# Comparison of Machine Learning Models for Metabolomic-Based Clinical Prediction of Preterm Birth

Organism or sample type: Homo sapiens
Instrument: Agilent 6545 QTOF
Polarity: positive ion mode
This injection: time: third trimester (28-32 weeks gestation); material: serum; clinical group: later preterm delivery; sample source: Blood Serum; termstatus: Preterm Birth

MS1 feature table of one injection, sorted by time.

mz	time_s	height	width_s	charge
245.099	226	4.3e3	4	1
129.102	226	1.3e3	3	-
239.138	226	1.1e3	5	-
233.125	227	4.5e3	3	1
180.099	227	3.3e3	5	-
282.124	227	1.3e3	5	-
359.166	227	1.2e3	4	-
195.098	227	5.7e3	4	1
155.106	227	2.4e3	3	-
257.045	227	1.0e3	3	-
185.078	228	3.9e3	3	-
190.083	228	1.8e3	4	-
343.030	228	8.4e2	3	-
144.101	228	3.1e3	3	-
239.088	228	2.2e3	7	1
171.112	228	4.6e3	3	1
125.107	228	1.9e3	4	-
430.230	229	6.1e3	12	-
472.217	229	1.0e3	3	2
259.114	229	4.7e3	4	1
205.083	229	4.4e3	3	1
315.148	229	2.4e3	4	3
464.235	229	1.9e3	3	2
617.313	229	1.4e3	5	1
556.308	229	1.2e3	6	-
501.266	229	9.1e2	10	-
545.292	229	5.5e3	6	1
102.091	229	2.6e3	3	-
589.319	229	2.5e3	17	1
178.084	229	2.0e3	4	-
448.240	229	1.4e3	6	1
197.078	230	4.9e3	6	-
229.104	230	4.0e3	4	1
271.115	230	2.4e3	5	-
197.128	230	1.0e3	4	-
295.128	230	2.0e3	3	1
431.233	230	1.3e3	13	1
139.075	230	9.1e2	7	-
111.080	230	8.4e2	6	-
245.134	231	9.7e2	6	-
142.976	231	8.6e2	45	-
243.083	231	2.0e3	6	-
144.080	231	1.5e3	3	-
118.065	231	9.8e2	3	-
181.084	231	3.1e3	10	-
290.158	231	1.4e3	4	-
152.107	231	1.1e3	4	-
291.130	231	8.6e2	4	-
97.065	231	8.6e2	6	-
225.073	232	4.5e3	6	-
146.059	232	1.5e3	3	-
529.291	232	1.4e3	10	-
168.018	232	1.1e3	4	-
215.088	232	3.4e3	3	-
307.128	232	3.1e3	8	-
483.256	232	2.6e3	14	1
193.084	232	2.1e3	6	-
294.132	232	1.9e3	5	-
122.054	232	1.2e3	8	-
185.115	232	1.2e3	3	-
543.277	232	1.0e3	15	-
299.145	232	4.9e3	6	-
389.177	232	2.3e3	5	1
202.180	232	1.4e3	2	-
505.300	233	1.6e3	10	-
285.130	233	1.3e3	4	-
195.099	233	5.3e3	4	-
195.062	233	1.9e3	7	-
253.154	234	5.2e3	3	1
196.094	234	2.5e3	4	-
250.083	234	8.3e2	5	-
193.046	234	4.5e3	4	1
138.091	234	1.9e3	4	-
191.044	234	1.1e3	3	-
171.065	234	2.0e3	4	-
308.109	234	1.0e3	3	-
258.206	235	1.5e3	3	-
233.126	235	3.4e3	4	-
199.057	235	2.1e3	3	-
330.177	235	1.8e3	3	1
125.107	235	1.8e3	3	-
179.127	235	1.5e3	3	-
88.039	235	1.4e3	4	-
240.158	235	1.2e3	4	-
144.101	235	4.7e3	3	1
243.120	235	3.9e3	9	1
140.068	235	1.7e3	20	-
359.166	235	1.7e3	4	-
208.094	235	9.8e2	3	-
197.128	235	9.1e2	5	-
156.150	235	8.1e2	3	-
404.214	236	2.8e3	8	-
225.159	236	1.0e3	4	-
125.059	236	5.3e3	3	1
374.203	236	5.2e3	3	1
650.312	236	1.6e3	3	1
101.059	236	8.1e2	5	-
228.113	236	3.2e3	3	-
190.083	236	2.3e3	3	-
147.040	236	2.1e3	3	-
191.029	236	2.1e3	3	-
224.090	236	1.9e3	3	-
101.950	236	1.2e3	68	-
478.250	236	1.2e3	7	-
296.138	236	1.1e3	3	-
521.294	236	7.9e2	10	-
168.149	237	1.8e3	4	-
344.226	237	5.8e3	3	1
182.115	237	5.5e3	3	1
123.080	237	2.2e3	4	-
327.200	237	1.9e3	3	-
194.117	237	1.8e3	3	1
176.068	237	1.7e3	4	-
105.033	237	4.1e3	3	1
303.132	237	1.6e3	4	-
124.075	237	1.3e3	4	-
255.170	237	1.2e3	3	-
183.078	237	1.1e3	3	-
121.534	237	1.0e3	4	-
256.117	237	8.7e2	5	-
101.522	237	8.3e2	3	-
144.042	237	8.1e2	4	-
101.020	238	6.1e3	3	-
206.012	238	3.5e3	3	-
80.507	238	2.7e3	4	-
192.062	238	1.9e3	4	-
247.078	238	1.6e3	3	-
207.072	238	1.4e3	3	-
211.057	238	1.2e3	5	-
77.038	238	1.1e3	4	-
263.073	238	6.2e3	3	1
252.113	238	1.1e3	3	-
141.034	238	1.0e3	3	-
345.176	238	9.5e2	4	-
163.039	238	1.0e3	4	-
170.081	238	8.2e2	3	-
291.166	239	4.6e3	3	1
257.098	239	1.8e3	11	-
216.073	239	1.2e3	3	-
499.251	239	9.3e2	4	-
515.282	239	4.4e3	8	1
183.101	239	2.7e3	7	1
144.080	240	5.5e3	3	1
388.219	240	2.2e3	4	1
158.047	240	1.4e3	3	-
137.534	240	1.1e3	3	-
189.013	241	1.7e3	4	-
151.073	241	1.5e3	4	-
764.429	241	1.4e3	5	-
154.049	241	1.4e3	3	-
97.065	241	9.7e2	8	-
199.057	241	2.0e3	4	-
559.308	241	1.8e3	11	-
290.158	241	1.7e3	4	-
386.203	241	1.6e3	13	1
305.148	241	9.6e2	4	-
179.067	241	4.4e3	3	1
728.382	241	1.5e3	5	-
255.120	242	3.3e3	10	-
700.387	242	2.7e3	10	1
253.104	242	2.4e3	4	1
317.155	243	7.9e2	4	-
536.269	243	1.8e3	3	1
667.376	243	1.2e3	7	-
218.076	243	2.3e3	3	-
303.140	243	1.6e3	3	-
104.070	243	9.1e2	3	-
189.050	244	2.2e3	3	-
213.073	244	1.7e3	3	-
183.034	244	9.9e2	3	-
524.282	244	1.9e3	7	1
284.184	244	1.0e3	2	-
463.289	244	1.0e3	3	-
241.202	244	2.0e3	4	-
542.299	244	1.5e3	21	-
293.185	244	1.1e3	4	-
226.101	244	7.9e2	3	-
165.048	245	1.7e3	4	-
433.203	245	3.2e3	4	1
211.057	245	2.2e3	4	-
100.075	245	1.7e3	5	-
214.180	245	1.2e3	3	-
366.237	246	3.7e3	3	-
356.159	246	1.3e3	7	-
616.368	246	1.2e3	12	-
169.085	246	9.9e2	7	-
275.079	246	9.8e2	5	-
192.099	246	9.2e2	12	-
123.092	246	7.9e2	14	-
128.107	246	2.3e3	4	-
414.198	246	1.1e3	3	-
147.030	246	1.4e3	40	-
219.099	246	8.5e2	3	-
541.298	247	5.7e3	18	-
185.078	247	5.2e3	6	1
594.324	247	2.2e3	13	-
640.359	247	1.9e3	10	1
235.069	247	1.1e3	5	-
255.083	247	9.4e2	5	-
289.124	247	3.7e3	3	1
211.143	247	2.3e3	4	-
441.245	247	1.5e3	7	-
654.347	247	1.1e3	5	-
264.124	248	1.9e3	4	-
289.155	248	1.2e3	6	-
227.125	248	1.0e3	6	-
224.090	248	1.2e3	6	-
251.124	249	2.1e3	3	1
186.068	249	1.6e3	3	-
61.007	249	1.2e3	9	-
95.049	249	8.6e2	4	-
203.139	249	2.9e3	3	1
141.091	249	1.4e3	4	-
371.226	249	1.3e3	3	-
202.083	249	1.2e3	4	-
205.090	249	1.1e3	2	-
344.193	249	4.8e3	8	-
163.072	249	4.4e3	3	1
263.138	249	1.6e3	3	-
201.109	249	1.0e3	3	-
228.112	250	6.4e3	3	-
189.050	250	2.1e3	3	-
205.086	250	1.0e3	2	-
221.128	250	1.7e3	3	-
183.033	250	8.7e2	3	-
207.110	251	4.5e3	3	-
287.099	251	4.2e3	3	1
257.098	251	3.2e3	3	-
149.023	251	8.9e2	4	-
253.149	251	8.8e2	4	-
213.073	251	3.6e3	3	1
160.133	251	2.6e3	3	-
165.052	251	1.3e3	3	-
509.271	251	9.1e2	19	1
202.047	251	4.5e3	3	1
626.350	251	3.5e3	16	-
224.029	251	2.6e3	3	-
372.497	251	2.5e3	3	3
550.259	251	2.3e3	4	2
839.449	251	1.1e3	8	1
114.128	251	1.1e3	3	-
77.038	251	1.0e3	4	-
263.051	252	2.5e3	3	-
155.012	252	1.4e3	4	-
558.241	252	1.1e3	3	2
218.012	252	1.1e3	3	-
291.167	252	1.7e3	6	-
227.149	252	1.5e3	3	-
159.053	252	1.4e3	3	-
345.178	252	1.2e3	6	-
350.206	252	1.1e3	3	-
197.115	253	2.9e3	5	-
193.143	253	2.1e3	5	1
94.064	253	1.3e3	3	-
328.164	253	1.0e3	4	-
197.084	253	8.9e2	2	-
222.148	253	1.1e3	3	-
778.444	253	8.0e2	14	-
148.562	253	1.8e3	3	-
123.080	254	2.8e3	4	1
235.094	254	1.7e3	9	-
326.146	254	1.6e3	6	1
312.136	254	1.6e3	4	-
301.094	254	1.1e3	3	-
362.240	254	1.1e3	3	-
212.118	254	9.2e2	4	-
614.780	254	5.3e3	3	2
415.511	254	4.2e3	3	3
811.455	254	3.5e3	10	1
269.135	254	3.4e3	3	-
402.862	254	2.1e3	3	3
622.762	254	1.9e3	3	2
625.771	254	1.2e3	3	2
402.234	254	5.9e3	4	1
116.049	254	5.0e3	6	-
287.145	254	2.5e3	5	1
521.748	254	2.0e3	3	2
529.730	254	8.9e2	3	-
670.376	255	2.6e3	12	-
353.490	255	2.6e3	3	3
311.885	255	2.2e3	3	2
627.352	255	1.2e3	16	-
283.114	255	9.9e2	22	-
723.402	255	1.1e3	11	1
706.394	255	8.2e2	13	-
296.138	255	5.7e3	3	1
463.529	255	4.9e3	3	3
686.807	255	4.9e3	3	2
450.880	255	3.4e3	3	3
477.229	255	3.2e3	4	1
751.427	255	2.3e3	12	-
348.149	255	2.1e3	3	-
635.351	255	2.0e3	6	1
253.140	255	1.7e3	4	-
697.797	255	1.2e3	4	2
347.899	256	3.2e3	3	2
694.789	256	1.5e3	3	2
421.869	256	1.1e3	3	3
361.151	256	8.1e2	4	-
652.366	256	5.4e3	16	1
643.291	256	2.0e3	3	2
434.518	256	1.8e3	4	3
765.416	256	1.6e3	11	-
668.361	256	9.8e2	10	1
175.073	256	8.7e2	4	-
671.379	256	8.4e2	26	-
229.104	256	4.3e3	8	1
768.847	256	1.7e3	4	2
207.062	256	1.3e3	8	-
950.518	256	1.2e3	11	-
364.221	256	9.5e2	14	-
356.159	256	8.9e2	4	-
223.144	257	5.8e3	4	1
209.078	257	3.2e3	12	-
179.154	257	8.7e2	3	-
705.392	257	1.9e3	12	-
206.078	257	9.9e2	3	-
269.099	257	8.0e2	8	-
351.131	257	8.0e2	7	-
319.170	257	1.9e3	4	1
208.094	257	1.8e3	3	-
177.052	257	1.5e3	4	-
267.178	257	1.1e3	6	-
227.089	258	5.5e3	3	1
169.086	258	1.9e3	6	-
273.130	258	1.4e3	3	-
153.067	258	1.2e3	7	-
187.096	258	8.9e2	3	-
194.115	258	8.0e2	8	-
737.418	258	3.0e3	12	-
552.313	258	1.6e3	6	-
175.034	258	6.2e3	6	1
876.486	258	9.8e2	16	-
432.278	259	4.0e3	3	1
234.109	259	2.8e3	3	1
254.174	259	8.6e2	5	-
271.114	259	1.8e3	4	-
202.180	259	9.9e2	4	-
358.242	259	8.1e2	3	-
267.120	259	3.1e3	8	1
254.135	259	1.4e3	4	-
456.249	259	1.3e3	6	1
738.421	259	1.1e3	14	-
310.154	259	8.5e2	4	-
627.318	259	7.9e2	8	-
211.093	260	4.3e3	6	1
781.444	260	2.2e3	13	1
376.906	260	1.8e3	3	-
386.203	260	1.2e3	3	-
923.526	260	1.2e3	10	1
744.320	260	3.6e3	3	2
376.655	260	2.5e3	3	2
275.137	260	1.4e3	4	-
755.310	260	1.1e3	4	2
501.871	261	4.8e3	3	3
214.105	261	3.3e3	3	-
489.222	261	3.1e3	4	3
225.109	261	2.5e3	7	1
400.219	261	1.5e3	13	-
174.068	261	1.3e3	3	-
752.302	261	1.3e3	3	2
763.434	261	4.1e3	15	-
620.339	261	8.1e2	15	1
136.075	261	1.4e3	5	-
746.418	261	1.2e3	9	-
560.311	261	8.5e2	12	-
247.141	261	8.4e2	3	-
196.094	262	3.6e3	4	-
273.095	262	9.3e2	4	-
301.125	262	9.0e2	5	-
114.091	262	1.3e3	4	-
990.568	262	1.1e3	16	-
242.112	262	9.7e2	3	-
189.050	262	8.9e2	4	-
764.436	262	1.8e3	15	1
166.122	262	1.6e3	3	-
213.110	263	5.6e3	4	-
120.055	263	1.7e3	4	-
243.119	263	9.3e2	5	-
326.148	263	1.2e3	4	-
451.213	263	4.3e3	3	1
173.107	263	1.3e3	4	-
419.756	263	9.9e2	13	-
235.070	264	3.5e3	3	1
377.176	264	3.3e3	4	1
477.305	264	3.2e3	9	-
161.057	264	9.4e2	3	-
521.255	264	3.8e3	3	1
506.277	264	1.1e3	12	1
486.280	264	8.2e2	12	2
497.271	265	2.1e3	22	-
816.459	265	1.0e3	14	-
609.790	265	1.1e3	3	2
848.486	265	1.5e3	28	-
478.308	265	8.2e2	9	-
223.093	266	6.5e3	5	1
255.120	266	1.9e3	5	-
183.101	266	1.5e3	4	-
267.170	266	1.2e3	3	-
663.381	266	1.0e3	5	-
